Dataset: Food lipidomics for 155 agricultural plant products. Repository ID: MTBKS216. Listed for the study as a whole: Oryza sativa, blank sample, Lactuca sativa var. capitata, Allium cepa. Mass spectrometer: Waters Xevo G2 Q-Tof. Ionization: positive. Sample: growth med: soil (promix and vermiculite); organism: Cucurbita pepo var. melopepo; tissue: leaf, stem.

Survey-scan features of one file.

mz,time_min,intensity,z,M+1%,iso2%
690.510,6.02,6.5e2,-,-,-
573.482,6.02,5.4e2,-,-,-
781.552,6.02,5.0e2,-,-,-
597.463,6.02,3.9e2,-,-,-
151.077,6.02,3.5e2,-,-,-
871.959,6.05,1.2e3,-,-,-
395.366,6.05,7.8e2,-,-,-
908.529,6.05,7.1e2,-,-,-
796.658,6.05,6.9e2,-,-,-
872.242,6.07,8.1e2,-,-,-
363.272,6.07,6.6e2,-,-,-
899.608,6.07,4.5e2,-,-,-
689.494,6.09,8.3e2,-,-,-
916.577,6.09,5.1e2,-,-,-
886.667,6.09,4.5e2,-,-,-
977.756,6.09,3.9e2,-,-,-
845.712,6.12,1.5e3,-,-,-
507.477,6.12,1.0e3,-,-,-
816.647,6.12,7.3e2,-,-,-
594.277,6.12,5.8e2,-,-,-
899.651,6.15,1.2e3,-,-,-
782.574,6.15,8.1e2,-,-,-
842.569,6.15,7.5e2,1,65,-
1441.900,6.15,5.3e2,-,-,-
873.722,6.15,4.5e2,-,-,-
844.598,6.15,4.3e2,-,-,-
392.291,6.15,4.0e2,-,-,-
391.282,6.18,1.3e3,-,-,-
712.488,6.18,1.2e3,-,-,-
1028.748,6.18,1.1e3,-,-,-
535.418,6.18,1.1e3,-,-,-
784.556,6.18,6.9e2,-,-,-
716.514,6.18,5.3e2,-,-,-
524.502,6.18,4.2e2,-,-,-
750.606,6.18,3.7e2,-,-,-
827.615,6.18,3.1e2,-,-,-
710.480,6.21,1.1e3,-,-,-
780.555,6.21,1.1e3,-,-,-
978.773,6.21,8.1e2,-,-,-
907.503,6.21,6.9e2,-,-,-
